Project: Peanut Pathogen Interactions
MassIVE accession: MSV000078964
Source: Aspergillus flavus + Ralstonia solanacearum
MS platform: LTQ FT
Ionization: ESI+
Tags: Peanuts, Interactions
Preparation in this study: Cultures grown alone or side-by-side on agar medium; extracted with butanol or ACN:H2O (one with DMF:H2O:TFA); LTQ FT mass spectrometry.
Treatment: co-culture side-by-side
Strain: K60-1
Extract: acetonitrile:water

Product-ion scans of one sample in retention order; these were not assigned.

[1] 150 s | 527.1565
365.1829	100
467.1670	81
347.2740	76
509.0932	26
468.1288	13
366.1992	11
348.1460	9
510.1180	6
437.1360	6
407.1453	4
305.1533	4
203.1080	2
185.0225	2
438.1363	1

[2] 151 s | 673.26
510.1284	100
509.0887	35
511.1487	26
348.1589	19
347.0538	17
654.2131	14
655.2262	8
493.3078	6
349.1609	6
613.1360	4
636.2680	3
628.2396	3
557.1516	3
611.9729	3
663.2231	2
331.2133	2
656.1791	2
629.3257	2
492.2728	2
527.2223	2
541.1908	2
637.3308	2
525.3453	2
635.2633	2
585.3076	1
476.3163	1
559.3711	1
552.9681	1
642.1288	1
366.2856	1
543.3102	1
526.2401	1

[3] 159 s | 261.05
243.0183	100
201.0455	71
128.9412	70
242.1330	34
219.0008	33
244.1602	28
215.0601	26
147.9310	24
146.9887	16
129.9420	15
251.7627	14
83.9129	13
217.1181	13
233.1878	12
225.0327	11
226.1287	11
85.8862	9
203.1941	7
138.9706	7
123.0008	7
188.0867	7
214.0591	6
136.0701	6
218.0672	6
131.9954	5
188.9396	5
205.0841	5
231.1614	5
238.8690	4
148.9520	4
224.2357	3
174.9591	3
197.2225	3
154.9636	3
157.1209	3
120.0107	3

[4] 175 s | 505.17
487.1931	100
486.4084	44
331.0690	28
461.1114	27
443.2131	24
468.9423	21
445.0423	20
477.2173	19
496.0794	18
417.2467	18
385.2281	17
459.1638	16
283.1183	16
375.3369	16
332.1818	15
343.0349	14
416.3604	14
300.8160	13
341.0738	13
368.9423	12
414.9980	12
281.1180	12
444.3680	12
400.6974	11
310.2971	10
463.1024	9
407.0247	9
345.0062	9
308.8699	9
358.2410	9
384.3109	8
287.0552	8
496.6956	8
439.1329	8
467.9280	8
390.7066	8

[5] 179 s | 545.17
526.1725	100
527.1340	38
348.0804	36
508.2941	29
382.1155	24
347.0831	22
381.1046	13
507.2944	10
383.1084	9
484.5788	9
429.2282	9
482.2751	9
486.5687	8
457.2682	7
500.2442	7
501.2643	6
431.2404	6
424.2201	6
535.0603	6
416.2353	5
456.2491	5
483.6516	5
349.2338	5
397.2524	5
499.1378	5
528.2729	4
447.2280	4
509.4362	4
455.1983	4
380.4427	4
363.0755	4
471.4647	4
473.3727	4
435.2412	4
298.9771	4
480.1851	3

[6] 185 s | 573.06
554.1772	100
409.0945	68
555.1838	59
528.1371	18
453.0600	15
537.0364	14
408.0617	13
512.2347	12
513.2096	12
410.1516	11
457.0909	10
510.0573	9
426.3103	9
461.0396	8
529.2721	8
536.0782	8
346.0794	7
540.3346	7
441.0885	7
411.0852	6
474.1896	6
527.1578	6
295.0930	6
563.2242	6
525.8887	6
402.8150	5
459.2878	5
501.1384	5
443.1328	5
440.2052	5
439.1853	5
471.3485	5
425.3661	5
444.1675	4
483.1941	4
458.2364	4

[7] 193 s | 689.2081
509.2032	100
527.1797	97
629.1581	70
630.1550	26
528.2065	24
510.2031	23
365.1733	21
347.1291	21
671.1526	14
672.1481	6
569.1728	5
467.1609	4
348.2115	4
366.1825	3
599.1758	3
305.1241	1
570.2317	1
468.2094	1

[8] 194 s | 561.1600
542.2230	100
543.1818	72
516.1623	31
551.4933	29
517.1906	20
445.2156	18
398.2106	17
501.2603	15
432.2023	14
524.2648	12
440.2287	12
414.2705	12
473.0448	12
399.1381	11
428.2570	10
471.3684	10
441.2082	10
413.2407	9
447.2156	9
544.3284	8
388.7244	8
493.0204	8
530.2061	7
431.1320	7
298.9138	7
427.2571	7
500.1428	7
525.1615	7
316.2129	7
375.3704	7
455.2153	7
397.0178	6
514.3759	6
444.3839	6
418.3416	6
454.4198	6

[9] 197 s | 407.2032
390.0141	100
372.1427	13
261.1459	13
364.0999	12
391.2209	12
399.4371	11
380.0326	10
362.1529	9
348.0627	8
213.1074	8
324.1613	7
278.9836	7
246.1134	6
350.1321	6
378.0526	6
212.0382	6
354.1637	5
347.2321	4
276.0972	4
363.1467	4
346.1021	4
295.0942	4
294.1412	4
288.0627	4
250.0705	4
267.0875	4
293.1654	3
300.1644	3
365.0934	3
349.1666	3
311.1247	3
214.0543	3
289.2030	3
375.9436	3
266.1584	3
318.1026	3

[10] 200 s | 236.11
218.0334	100
208.1220	48
225.8042	44
189.9254	39
226.8681	26
193.0573	21
206.0848	20
178.2129	17
191.9671	14
221.1724	13
180.1530	12
162.0626	11
190.9931	11
93.8636	11
175.9508	11
122.9929	10
229.0603	9
130.0316	8
150.0202	7
166.0044	7
152.0602	6
112.0297	6
155.8475	6
209.1385	6
85.0129	6
162.8746	6
167.8100	6
137.1174	6
126.9697	5
194.1848	4
165.1709	4
173.9497	3
218.9121	3
83.9332	3
141.0105	2

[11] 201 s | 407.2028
390.1171	100
389.3452	19
261.0337	17
372.1673	16
399.3607	14
391.0800	14
364.1449	10
348.0947	9
349.2524	9
362.1295	9
380.1125	9
324.1448	9
213.0155	9
246.0734	8
354.1022	7
363.3589	7
279.1021	6
288.1301	6
211.9835	6
293.1692	5
347.0866	5
295.0565	5
250.0527	5
276.0674	4
294.1418	4
318.0885	4
267.0956	4
336.0636	4
308.1089	4
280.0575	4
277.1456	4
299.9893	4
309.0735	4
385.8114	3
371.3411	3
333.0408	3

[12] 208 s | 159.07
98.9162	100
116.8511	47
56.9024	18
102.8915	10

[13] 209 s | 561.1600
542.1815	100
543.1338	68
516.1639	26
530.2619	17
413.1370	16
445.2439	16
316.2721	15
398.2458	14
544.0759	13
500.5151	13
432.1057	12
473.2782	12
501.1768	12
514.2452	11
492.9597	11
517.2246	11
463.0853	11
498.5234	10
441.0611	10
515.0216	9
532.3741	9
431.1414	9
461.3922	8
470.5195	8
440.3081	8
429.0998	8
397.3808	8
419.2581	8
414.2047	7
427.2927	7
435.2151	7
423.0885	7
551.6584	7
317.1533	7
525.4225	7
389.2071	7

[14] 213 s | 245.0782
228.0997	100
229.1926	79
202.1031	74
128.9543	44
186.1260	38
156.9562	35
227.2484	33
186.9953	30
200.1791	27
217.9883	27
217.1102	27
185.0359	23
190.0729	21
175.0886	20
147.0502	19
83.9878	17
211.1879	14
172.0532	14
189.1354	11
211.9841	11
157.9459	11
200.9722	9
181.1058	8
167.1117	8
103.1102	8
183.1474	8
237.1707	7
210.0447	7
222.8431	7
133.1508	6
115.9567	6
203.0954	6
141.0034	5
231.1066	5
161.0557	5
142.0680	5

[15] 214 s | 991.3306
973.2303	100
974.1835	92
910.6785	54
830.8203	52
671.1616	50
947.4862	43
668.3088	35
862.7407	35
831.5168	34
858.3007	33
932.3865	31
710.9839	30
931.2122	30
946.6852	30
669.1552	26
829.0092	25
811.2867	23
505.8876	23
812.2566	23
829.9803	22
688.9977	21
893.1415	21
871.5653	20
876.3882	20
883.0935	20
955.1964	19
908.6058	19
749.9998	19
850.4138	19
894.9922	18
770.3088	18
929.2546	18
509.2220	17
774.1702	17
943.3108	17
921.0934	16

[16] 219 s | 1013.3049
953.2235	100
851.2100	84
689.1750	56
833.2017	49
671.2020	39
954.2101	34
852.2142	29
509.1519	25
527.1649	19
834.1849	17
690.1852	15
955.1874	12
672.1821	11
995.2108	10
893.2197	8
510.1512	6
853.2084	6
791.1488	6
347.0992	6
629.1727	5
835.2614	4
996.2391	4
528.2045	4
691.1778	3
923.1815	3
894.2684	3
673.1908	2
792.1589	2
365.2016	2
467.1673	2
630.1396	1
997.2467	1

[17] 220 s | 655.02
636.1865	100
637.2173	45
510.2667	39
509.2554	25
610.1948	23
493.0881	21
492.1309	17
474.1652	17
645.0469	16
595.3433	14
594.0638	14
618.2340	13
525.3317	12
592.0793	12
473.1788	11
608.2769	11
508.2972	11
538.9462	11
645.9075	11
522.2247	9
540.4611	9
491.2828	8
611.3564	8
526.4536	8
564.2139	8
550.2605	8
528.1843	8
429.1549	8
535.1519	7
639.3375	7
573.1896	7
428.3770	6
329.2386	6
626.4807	6
565.2759	6
609.2219	6

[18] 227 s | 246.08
228.1044	100
229.1017	68
202.0581	27
129.0402	26
147.0567	24
157.1428	21
217.1650	19
218.0441	18
187.1517	16
175.1227	15
186.1202	11
203.1914	9
184.1559	8
125.9678	8
214.7940	7
141.0264	7
132.9222	5
120.0671	5
170.1377	5
127.1073	5
122.0546	4
83.9030	4
181.9349	4
208.1872	4
85.9541	4
232.1978	3
105.9238	3
123.1363	3
139.8661	3
166.0337	3
141.8913	2
120.9872	2
171.0444	2
148.0517	2
204.0817	2
198.2324	2

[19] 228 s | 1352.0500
1013.1825	100
1014.4208	21
1291.3142	11
1321.4362	10
1027.0758	10
1279.4924	5
954.1199	5
1192.6862	4
1334.0690	4
893.3073	4
1013.7919	4
689.3635	4
865.2402	4
851.4617	4
1245.3431	4
1109.0890	4
1198.1738	3
1244.4178	3
1215.6942	3
1324.1836	3
953.0763	3
1001.2985	3
1334.7036	3
1182.9529	2
1333.4009	2
1171.5159	2
685.2625	2
1322.5083	2
1157.1321	2
1303.1364	2
1247.2069	2
995.2566	2
1027.9705	2
1155.8668	2
769.0713	2
1055.0782	1

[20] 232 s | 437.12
419.1548	100
418.3098	70
241.0056	35
393.2514	29
427.4412	19
219.0386	16
391.2113	15
401.1545	14
428.3100	14
400.3150	14
355.2639	14
275.1177	13
346.1447	13
316.2307	12
420.1708	12
322.0998	12
308.0701	11
392.1967	11
376.2469	11
361.8826	10
377.0465	9
305.0967	8
349.0212	8
375.1782	8
274.1105	8
347.0397	7
328.1724	7
303.1466	7
365.1296	7
363.0714	6
390.4268	6
339.0989	5
409.0042	5
332.9985	5
321.1016	5
317.1777	5

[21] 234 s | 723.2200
704.2424	100
705.2427	69
594.1992	33
494.2079	19
679.1633	17
678.2081	16
706.3529	15
589.4980	15
560.2700	14
574.6970	12
607.2008	12
602.6833	12
576.4138	11
662.1238	11
591.2979	11
609.1970	11
680.1285	10
625.1984	10
650.5325	9
592.5554	9
687.3182	9
561.1257	8
660.4177	8
527.2832	8
692.6582	7
475.1418	7
522.6824	7
661.2837	7
636.5110	7
659.3931	6
711.2841	6
608.3682	6
647.6315	6
562.3351	6
500.5903	5
363.0024	5

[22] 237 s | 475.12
457.1254	100
456.1545	93
345.0938	45
465.4404	34
439.1100	19
430.1700	18
458.1212	16
343.1445	15
359.1150	14
438.1568	14
431.1357	13
344.2881	11
327.1672	10
357.1321	10
346.0758	9
362.1747	9
429.1306	9
428.0794	8
415.0206	8
376.2841	8
360.1313	8
312.0920	7
256.9541	7
262.1039	7
244.1096	7
245.1799	7
355.0800	7
356.3039	7
317.1019	7
342.2012	7
399.1173	7
329.1367	6
246.1105	6
328.1164	6
392.9357	6
361.2004	6

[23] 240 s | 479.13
461.1186	100
460.1353	96
418.9411	46
305.0869	28
469.4879	27
435.2002	25
317.0941	19
443.0810	18
434.1316	18
363.1141	14
364.1613	14
442.1399	12
381.0892	11
462.1667	11
433.1244	11
470.3647	10
366.1214	10
359.0765	10
347.0573	9
316.1903	9
407.0673	9
389.0567	9
393.2193	9
388.1024	8
367.0887	8
416.1297	7
349.1436	7
432.1319	7
365.0909	7
346.1840	7
348.1697	7
331.0866	7
299.1130	7
329.0409	7
350.1697	6
263.1888	6

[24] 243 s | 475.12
456.1861	100
457.1504	75
345.0448	41
465.4028	34
439.1055	18
430.2444	16
438.1774	13
458.2005	13
431.1672	13
357.1559	12
343.1202	11
359.1043	10
245.0660	10
429.1308	9
327.0754	8
414.9803	8
385.1313	8
466.2852	8
362.2044	7
342.1672	7
341.1498	7
246.1077	7
428.1801	7
257.0082	7
399.0665	6
312.1465	6
262.0845	6
346.1528	6
244.0776	6
360.0757	6
417.0733	6
328.0315	6
355.1054	5
361.1315	5
377.2080	5
444.2821	5

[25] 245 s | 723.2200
704.3093	100
705.2288	44
594.3065	25
679.3843	19
706.2883	18
575.5386	17
593.4501	15
678.4574	15
700.2892	11
574.6747	10
662.4028	10
663.3132	10
647.1099	9
692.7996	9
549.2013	8
527.0573	8
686.3736	8
560.1813	8
642.9089	8
603.1969	8
650.3368	8
577.2902	8
633.3351	8
615.5580	7
566.2043	7
539.3435	7
660.3584	7
542.1250	7
664.7073	7
557.1949	6
676.9507	6
617.2659	6
581.2463	6
399.0696	6
493.1803	6
632.1809	6

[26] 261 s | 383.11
365.0082	100
220.9432	76
218.9604	58
219.9712	25
373.8788	24
268.0995	19
337.1868	17
366.1626	15
347.1227	14
272.0945	12
302.1180	9
339.0800	9
322.9427	9
233.0310	9
355.2648	8
311.0353	7
292.8953	7
321.1837	7
307.2172	6
284.1013	6
309.0267	6
286.0642	5
348.0617	5
269.1902	5
330.1635	4
251.1077	4
286.9485	4
270.0667	4
253.0071	4
338.2889	4
254.0649	4
262.9825	4
325.1133	4
240.9784	3
252.0816	3
237.1139	3

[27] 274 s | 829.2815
811.2954	100
812.2659	44
749.2775	23
785.2870	17
667.1288	14
587.4639	13
668.3220	13
682.7623	13
732.1626	12
799.0720	11
793.4176	10
727.7682	9
771.1997	9
714.0004	9
724.2961	8
731.2384	8
506.3365	8
700.2833	8
543.0430	8
748.6733	8
627.2704	7
527.1869	7
603.2939	7
345.2036	6
613.0729	6
584.2595	6
761.0557	6
710.7917	6
676.6178	6
610.6948	6
747.8611	6
701.5079	6
739.8561	6
754.9594	6
746.0972	5
509.0615	5

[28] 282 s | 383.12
365.1074	100
221.0716	63
218.9760	43
373.9823	37
337.1348	19
310.8679	18
219.9629	17
268.1581	16
366.1867	14
272.1517	14
364.4070	10
339.1152	10
347.0156	10
302.0792	10
354.9797	9
233.0197	9
323.0776	8
159.0484	8
251.0967	7
293.1718	7
263.0399	6
321.2232	6
284.0770	6
316.8865	6
309.1993	5
270.1763	5
286.2428	5
256.9869	5
237.1548	5
299.0902	5
339.8580	5
253.1469	5
255.0823	4
338.3493	4
352.9547	4
303.2198	3

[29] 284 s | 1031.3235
970.1042	100
1012.2085	83
868.1544	46
971.1392	40
1013.2274	33
869.1444	23
706.1382	17
850.1945	14
834.1384	12
867.0883	10
851.2815	6
910.4333	6
705.0684	5
527.2362	5
972.2944	4
543.0916	4
689.1326	4
849.1647	4
707.1622	4
688.0743	4
870.2324	4
835.3065	4
808.2382	3
544.2608	3
1014.3284	3
941.2852	3
692.2688	3
545.1023	2
790.7471	2
833.2017	2
871.5609	2
911.2533	2
686.9092	2
690.2053	2
986.4912	2
951.2662	2

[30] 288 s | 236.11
208.1060	100
189.9974	93
218.0611	80
192.1587	45
207.1176	35
226.8048	26
163.2040	24
219.1145	21
158.9326	18
197.1606	17
134.0091	13
179.7909	13
103.0516	11
130.9512	10
188.0318	8
138.9319	7
176.1547	7
120.0409	7
220.9253	6
166.9536	6
180.8571	5
81.9523	5
194.1024	5
199.9861	5
165.1141	4
110.0160	4
204.0574	4
149.9464	4
152.1523	4
166.0962	3
219.9908	3
145.9221	3
